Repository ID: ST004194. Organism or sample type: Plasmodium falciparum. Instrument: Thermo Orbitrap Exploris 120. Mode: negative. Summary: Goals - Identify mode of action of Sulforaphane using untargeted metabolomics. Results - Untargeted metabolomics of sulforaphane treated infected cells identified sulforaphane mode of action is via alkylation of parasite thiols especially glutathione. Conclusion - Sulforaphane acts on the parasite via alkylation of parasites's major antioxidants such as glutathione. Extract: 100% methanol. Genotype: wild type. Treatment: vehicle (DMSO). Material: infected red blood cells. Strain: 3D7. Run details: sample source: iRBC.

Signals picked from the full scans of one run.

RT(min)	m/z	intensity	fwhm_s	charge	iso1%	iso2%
16.06	172.958	1.2e6	27	-	-	-
16.11	194.906	3.3e6	4	-	-	-
16.11	89.024	1.3e6	5	-	-	-
16.14	172.958	1.2e6	5	-	-	-
16.18	94.981	3.7e6	6	-	-	-
16.18	89.024	1.5e6	6	-	-	-
16.21	172.958	1.2e6	7	-	-	-
16.23	94.981	3.0e6	6	-	-	-
16.31	91.022	9.8e5	13	-	-	-
16.41	94.981	3.2e6	6	-	-	-
16.45	189.040	9.1e5	61	-	-	-
16.51	89.024	1.4e6	6	-	-	-
16.55	94.981	3.7e6	6	-	-	-
16.58	371.219	1.5e6	113	1	19	-
16.58	89.024	1.4e6	4	-	-	-
16.63	385.234	2.5e6	123	1	21	3
16.65	194.906	5.2e6	4	-	-	-
16.68	173.104	2.6e6	17	1	6	-
16.69	89.024	1.5e6	13	-	-	-
16.75	166.984	9.9e5	73	-	-	-
16.77	94.981	3.7e6	20	-	-	-
16.78	172.958	1.9e6	73	-	-	-
16.88	194.906	3.6e6	4	-	-	-
16.88	116.929	1.1e6	4	-	-	-
16.91	89.024	1.4e6	39	-	-	-
17.18	91.022	1.3e6	56	1	2	4
17.49	194.906	3.4e6	6	-	-	-
17.66	89.024	1.4e6	41	-	-	-
17.68	194.906	2.3e6	8	-	-	-
17.68	116.929	1.1e6	4	-	-	-
17.71	94.981	6.1e6	5	-	-	-
17.72	293.176	1.0e7	13	1	18	1
17.72	172.958	3.5e6	5	-	-	-
17.72	467.141	2.3e6	5	1	20	5
17.72	208.935	1.3e6	4	-	-	-
17.72	232.925	9.5e5	4	-	-	-
17.72	251.096	7.7e5	5	1	10	-
17.72	310.902	7.3e5	4	-	-	-
17.82	166.054	1.1e6	15	-	-	-
17.83	371.157	9.9e5	11	1	14	9
17.85	385.172	1.2e6	9	1	15	8
17.86	192.083	1.8e6	8	2	12	-
17.86	185.075	1.0e6	8	2	21	-
17.86	451.150	7.6e5	12	1	20	9
17.88	788.545	1.0e6	30	1	49	11
17.92	94.981	9.6e6	11	-	-	-
17.92	549.306	8.2e5	14	1	26	-
17.94	189.132	7.3e5	31	-	-	-
17.97	514.324	1.0e7	12	1	26	-
17.97	144.965	9.4e6	7	-	-	-
17.98	114.936	1.7e6	7	-	-	-
18.07	235.121	1.1e6	28	1	14	-
18.07	182.009	1.1e6	9	1	9	-
18.10	199.170	3.9e6	11	1	12	-
18.14	241.217	8.4e5	16	-	-	-
18.15	81.059	2.7e6	11	-	-	-
18.15	319.231	1.8e6	19	1	22	-
18.15	250.145	7.8e5	14	1	20	-
18.17	277.184	8.8e7	11	1	14	5
18.17	227.202	5.9e7	14	1	15	1
18.17	729.521	5.5e7	17	1	42	8
18.17	291.200	5.2e7	14	1	16	4
18.17	255.233	3.7e7	17	1	16	-
18.17	743.536	3.0e7	23	1	45	9
18.17	305.216	2.0e7	16	1	16	4
18.17	391.285	6.4e6	9	1	30	5
18.17	955.689	4.5e6	15	1	50	18
18.17	503.353	4.2e6	12	1	24	4
18.17	116.934	3.9e6	8	-	-	-
18.17	969.705	2.5e6	21	1	67	25
18.17	517.368	2.2e6	15	1	31	-
18.17	265.148	2.1e6	14	1	15	-
18.17	717.485	1.5e6	25	-	-	-
18.17	82.616	1.4e6	23	-	-	-
18.17	389.270	1.4e6	13	1	32	-
18.17	983.720	1.1e6	17	1	57	22
18.17	81.170	1.0e6	18	-	-	-
18.17	677.443	9.3e5	9	1	38	-
18.17	732.521	9.0e5	15	1	29	-
18.17	531.384	8.9e5	16	1	37	-
18.17	353.200	7.2e5	16	1	35	-
18.18	226.164	3.6e6	26	-	-	-
18.18	263.129	1.0e6	8	1	19	-
18.18	309.174	8.8e5	14	-	-	-
18.18	680.506	7.5e5	15	-	-	-
18.21	739.498	2.6e7	20	1	41	10
18.21	513.329	2.5e7	20	1	23	3
18.21	130.931	1.7e6	5	-	-	-
18.21	205.160	1.4e6	36	1	18	-
18.21	237.124	9.5e5	28	1	15	-
18.23	771.568	1.4e6	25	-	-	-
18.24	451.329	6.5e7	21	1	25	3
18.24	677.497	3.9e7	20	1	40	10
18.24	225.161	2.9e7	25	-	-	-
18.24	757.552	1.3e7	24	1	42	9
18.24	399.250	3.2e6	20	-	-	-
18.24	75.278	1.8e6	18	-	-	-
18.24	82.167	1.3e6	20	-	-	-
18.24	716.524	7.8e5	37	1	58	-
18.26	114.936	1.2e7	17	-	-	-
18.27	196.867	1.5e6	10	-	-	-
18.29	116.934	5.6e6	4	1	2	-
18.29	130.931	2.7e6	5	-	-	-
18.29	123.902	1.7e6	25	-	-	-
18.33	203.869	5.5e6	19	-	-	-
18.33	205.867	5.1e6	19	1	4	21
18.36	116.935	4.9e6	11	-	-	-
18.38	130.931	2.7e6	16	-	-	-
18.38	294.800	1.7e6	16	1	5	42
18.38	292.802	1.3e6	17	-	-	-
18.38	216.830	8.0e5	28	-	-	-
18.39	487.306	2.2e6	15	1	26	31
18.39	132.929	1.2e6	15	-	-	-
18.41	91.022	1.0e6	63	-	-	-
18.42	194.869	2.3e6	15	1	2	87
18.42	285.799	1.3e6	18	1	5	46
18.42	283.801	1.0e6	17	-	-	-
18.42	303.765	8.8e5	18	-	-	-
18.44	114.936	1.0e7	10	-	-	-
18.44	214.833	2.3e6	28	-	-	-
18.44	212.835	2.1e6	28	-	-	-
18.44	294.765	1.0e6	16	-	-	-
18.44	203.834	8.8e5	20	-	-	-
18.44	820.571	8.5e5	49	1	55	-
18.44	105.936	7.2e5	33	-	-	-
18.46	205.832	7.6e5	22	-	-	-
18.46	848.603	7.3e5	91	-	-	-
18.49	194.869	2.1e6	13	1	2	-
18.52	182.989	9.7e5	28	-	-	-
18.65	182.989	1.1e6	8	-	-	-
18.68	114.936	2.9e6	8	-	-	-
18.72	182.989	1.1e6	4	-	-	-
18.84	91.022	9.3e5	12	-	-	-
18.99	114.936	1.4e6	16	-	-	-
18.99	182.989	1.2e6	19	-	-	-
19.02	98.949	1.9e6	13	-	-	-
19.07	551.285	2.7e6	14	1	25	30
19.08	182.989	1.1e6	9	-	-	-
19.22	91.022	9.9e5	7	-	-	-
19.25	182.989	1.0e6	4	-	-	-
19.37	114.936	8.3e5	6	1	3	-
19.48	91.022	1.1e6	16	-	-	-
19.52	114.936	7.4e5	4	-	-	-
19.80	89.024	8.6e5	18	-	-	-
19.83	91.022	1.1e6	11	-	-	-
19.89	91.022	9.1e5	4	-	-	-
19.95	91.022	9.5e5	3	-	-	-
20.15	91.022	1.1e6	13	-	-	-
20.20	91.022	1.1e6	9	-	-	-
20.42	91.022	1.0e6	6	-	-	-
20.42	89.024	8.2e5	43	-	-	-
20.50	91.022	1.1e6	5	-	-	-
20.62	91.022	1.1e6	9	-	-	-
20.74	89.024	7.9e5	6	-	-	-
20.79	91.022	1.0e6	7	-	-	-
